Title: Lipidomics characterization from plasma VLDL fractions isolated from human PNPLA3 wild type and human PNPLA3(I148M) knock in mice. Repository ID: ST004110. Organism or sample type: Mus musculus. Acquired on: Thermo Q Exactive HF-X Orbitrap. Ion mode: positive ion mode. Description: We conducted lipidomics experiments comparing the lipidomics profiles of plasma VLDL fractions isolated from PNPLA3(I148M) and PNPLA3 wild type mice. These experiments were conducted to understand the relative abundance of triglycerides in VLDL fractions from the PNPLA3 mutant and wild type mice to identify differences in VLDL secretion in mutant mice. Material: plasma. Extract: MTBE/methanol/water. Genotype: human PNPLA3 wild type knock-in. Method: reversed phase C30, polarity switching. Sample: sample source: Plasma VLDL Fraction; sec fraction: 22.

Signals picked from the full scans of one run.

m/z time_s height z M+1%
759.6728 1245 2.8e5 - -
227.2117 1245 2.5e5 - -
279.1814 1245 2.3e5 - -
628.4996 1245 2.1e5 - -
476.3062 1245 1.7e5 - -
211.6900 1246 4.9e5 - -
211.9346 1246 4.2e5 - -
700.6069 1246 3.9e5 - -
393.3203 1246 3.5e5 - -
701.5827 1246 2.4e5 - -
269.1969 1246 2.3e5 - -
212.1493 1247 2.5e5 - -
339.1774 1247 2.0e5 - -
967.8815 1248 3.8e5 - -
339.0513 1248 3.7e5 - -
265.0905 1248 3.0e5 - -
601.5191 1248 5.9e5 - -
260.1352 1248 4.0e5 - -
204.1172 1248 3.3e5 - -
415.3028 1248 3.2e5 - -
241.2021 1248 2.9e5 - -
343.1534 1248 2.4e5 - -
953.8202 1249 5.9e5 - -
243.1452 1249 3.8e5 - -
602.5216 1249 3.8e5 - -
269.1720 1249 3.5e5 - -
249.1706 1249 3.2e5 - -
713.6552 1250 4.7e5 - -
283.1756 1250 3.9e5 - -
646.6696 1250 3.8e5 - -
203.1389 1250 3.7e5 - -
331.1124 1250 3.5e5 - -
285.1669 1250 3.3e5 - -
211.0962 1250 2.0e5 - -
213.0981 1251 4.8e5 - -
991.7692 1251 4.6e5 - -
243.1089 1251 4.6e5 - -
232.1120 1251 4.4e5 - -
297.1218 1251 4.3e5 - -
300.2016 1251 3.5e5 - -
